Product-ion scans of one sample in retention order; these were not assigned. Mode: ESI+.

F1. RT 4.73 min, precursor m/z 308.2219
main peaks, above 25% of base peak at m/z 290.214 308.222.
other peaks, below 25% at m/z 122.058 123.068 136.078 137.083 153.006 164.060 179.130 180.136 192.137 206.152 234.136 262.217 263.217 291.215.

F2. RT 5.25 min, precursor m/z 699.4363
main peaks, above 25% of base peak at m/z 369.196 387.206.
other peaks, below 25% at m/z 247.089 351.184 370.200 371.203 387.168 388.215 644.017 699.432.

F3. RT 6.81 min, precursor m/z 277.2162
main peaks, above 25% of base peak at m/z 104.107 124.999 136.931 184.074 198.970.
other peaks, below 25% at m/z 79.056 81.071 86.097 112.992 118.921 131.001 139.033 149.015 154.942 162.929 162.950 163.018 166.065 172.956 180.956 190.963 210.966 216.977 228.980 234.987.

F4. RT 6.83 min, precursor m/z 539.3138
main peaks, above 25% of base peak at m/z 104.107 483.248.
other peaks, below 25% at m/z 86.098 146.982 184.073 240.100 337.208 337.274 439.219 473.197 484.253 499.213 502.261 502.331 503.333 509.778 510.281 539.313.

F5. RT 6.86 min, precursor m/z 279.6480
main peaks, above 25% of base peak at m/z 104.108 131.002 136.931 172.955 180.960 184.074.
other peaks, below 25% at m/z 86.098 124.999 139.030 149.010 154.944 161.095 162.945 166.061 198.968 216.974 228.979.

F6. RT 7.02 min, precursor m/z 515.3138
main peaks, above 25% of base peak at m/z 104.107 459.249.
other peaks, below 25% at m/z 86.097 105.111 146.982 184.073 240.100 313.275 314.277 415.226 449.195 460.252 478.265 478.329 479.337 485.779 515.312.

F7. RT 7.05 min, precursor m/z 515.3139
main peaks, above 25% of base peak at m/z 104.107 459.247.
other peaks, below 25% at m/z 146.983 184.071 198.971 212.058 313.274 314.281 334.962 415.223 419.249 460.252 478.326.

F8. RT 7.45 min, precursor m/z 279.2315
main peaks, above 25% of base peak at m/z 149.023 247.170.
other peaks, below 25% at m/z 135.081 150.025 167.029 176.082 177.090 248.173.

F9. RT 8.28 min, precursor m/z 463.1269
main peaks, above 25% of base peak at m/z 223.064 225.044 299.062 300.063 365.250.
other peaks, below 25% at m/z 149.046 167.057 207.033 224.065 226.045 227.035 281.053 282.052 283.027 285.009 297.085 301.058 302.061 355.070 359.026 366.254.

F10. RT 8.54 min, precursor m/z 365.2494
main peaks, above 25% of base peak at m/z 365.248.
other peaks, below 25% at m/z 107.087 119.086 131.083 133.102 135.118 145.066 145.100 147.118 159.121 161.134 163.114 173.097 174.105 177.122 189.130 201.129 203.141 214.133 215.142 224.118 253.124 309.185 310.188 347.234.

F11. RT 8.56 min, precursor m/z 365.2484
main peaks, above 25% of base peak at m/z 365.250.
other peaks, below 25% at m/z 119.083 135.117 145.104 147.115 159.077 161.133 163.113 174.104 175.106 177.127 187.146 189.127 201.131 214.135 215.143 253.120 291.183 309.187 337.206 347.238.

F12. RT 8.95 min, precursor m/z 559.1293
main peaks, above 25% of base peak at m/z 559.131.
other peaks, below 25% at m/z 75.045 223.064 224.068 225.044 225.062 226.044 227.042 283.042 285.012 286.010 287.005 299.064 300.062 301.060 302.057 355.073 356.068 357.068 358.074 373.098 557.458.

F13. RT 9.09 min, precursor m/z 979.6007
main peaks, above 25% of base peak at m/z 979.598.
other peaks, below 25% at m/z 337.275 338.280 683.360 684.365 699.363.

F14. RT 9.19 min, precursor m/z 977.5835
main peaks, above 25% of base peak at m/z 977.581.
other peaks, below 25% at m/z 306.280 335.252 338.278 615.498 683.367.

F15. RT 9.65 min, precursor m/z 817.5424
main peaks, above 25% of base peak at m/z 817.545.
other peaks, below 25% at m/z 184.073 185.078 336.259 455.217 499.324 509.202 521.314 522.311 537.303 599.437 631.568 632.572.

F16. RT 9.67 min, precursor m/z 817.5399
main peaks, above 25% of base peak at m/z 817.543.
other peaks, below 25% at m/z 184.073 185.078 457.229 473.246 521.312 522.313 537.303 538.324 631.563 632.566 815.524.

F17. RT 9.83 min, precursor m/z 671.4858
main peaks, above 25% of base peak at m/z 671.487.
other peaks, below 25% at m/z 123.118 335.219 337.273 391.242 669.433 669.937.

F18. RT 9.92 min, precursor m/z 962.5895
main peaks, above 25% of base peak at m/z 962.589.
other peaks, below 25% at m/z 681.349 682.350 683.363 684.366 736.529 799.530.

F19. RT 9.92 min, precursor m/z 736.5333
main peaks, above 25% of base peak at m/z 736.534.
other peaks, below 25% at m/z 184.071 734.452.

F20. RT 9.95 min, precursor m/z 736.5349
main peaks, above 25% of base peak at m/z 736.535.
other peaks, below 25% at m/z 184.074.

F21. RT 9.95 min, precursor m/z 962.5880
main peaks, above 25% of base peak at m/z 962.588.
other peaks, below 25% at m/z 681.341 736.537 799.529.

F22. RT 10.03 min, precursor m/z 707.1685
main peaks, above 25% of base peak at m/z 707.170.
other peaks, below 25% at m/z 149.043 167.057 223.065 224.066 225.058 226.041 227.037 281.050 283.046 285.011 286.011 287.008 299.062 300.061 301.061 355.069 356.071 357.070 358.067 359.026 360.028 361.025 362.036 371.103 372.097 373.099 374.100 375.103 429.084 430.085 431.087 432.084 433.079 447.120 671.492.

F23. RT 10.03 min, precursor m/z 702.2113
main peaks, above 25% of base peak at m/z 223.065 285.008 299.061 355.071 356.071 359.028 371.101.
other peaks, below 25% at m/z 73.046 149.045 167.056 224.065 225.044 226.045 239.096 267.001 281.052 286.010 297.081 300.062 301.063 303.023 341.017 342.019 357.068 358.063 360.031 361.027 372.103 373.086 415.039 429.088 430.090 431.093 445.117 446.117 447.124.

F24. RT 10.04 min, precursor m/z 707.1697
main peaks, above 25% of base peak at m/z 707.169.
other peaks, below 25% at m/z 73.049 149.046 150.043 167.053 168.058 169.054 223.066 224.066 225.042 227.043 283.049 285.009 286.011 287.002 299.061 300.057 301.061 302.064 355.070 356.071 357.066 358.068 359.029 359.064 360.034 361.029 362.026 371.098 372.101 373.096 375.083 430.089 431.084 432.082 671.485.

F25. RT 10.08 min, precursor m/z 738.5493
main peaks, above 25% of base peak at m/z 738.549.
other peaks, below 25% at m/z 184.075 308.291 484.320 735.469.

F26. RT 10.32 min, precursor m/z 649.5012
main peaks, above 25% of base peak at m/z 649.500.
other peaks, below 25% at m/z 121.100 223.092 313.271 337.236 393.263 647.486 647.763.

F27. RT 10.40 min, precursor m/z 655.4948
main peaks, above 25% of base peak at m/z 655.491.
other peaks, below 25% at m/z 319.228 339.287 375.250.

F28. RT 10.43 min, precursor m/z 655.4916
main peaks, above 25% of base peak at m/z 655.490.
other peaks, below 25% at m/z 319.225.

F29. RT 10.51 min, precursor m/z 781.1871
main peaks, above 25% of base peak at m/z 781.189.
other peaks, below 25% at m/z 73.049 149.044 167.053 184.073 223.063 224.066 225.047 226.044 227.044 281.050 282.053 285.011 286.009 287.009 297.083 299.062 300.063 301.062 355.072 356.071 357.069 358.068 359.029 360.028 361.027 371.104 372.102 373.093 374.100 429.081 430.085 431.083 432.091 447.116 448.114.

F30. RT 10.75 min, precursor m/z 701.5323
main peaks, above 25% of base peak at m/z 701.532.
other peaks, below 25% at m/z 365.267 421.293 698.445 698.993 699.495.

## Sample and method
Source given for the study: food metagenome
Acquired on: maXis
Preparation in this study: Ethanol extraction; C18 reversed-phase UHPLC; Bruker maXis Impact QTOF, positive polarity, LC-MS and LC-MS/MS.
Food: bread
Setting: New York food
Material: food
Extract: ethanol
Method: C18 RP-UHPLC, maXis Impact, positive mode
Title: UrbanizationGradient Foods
Tags: food, amazon
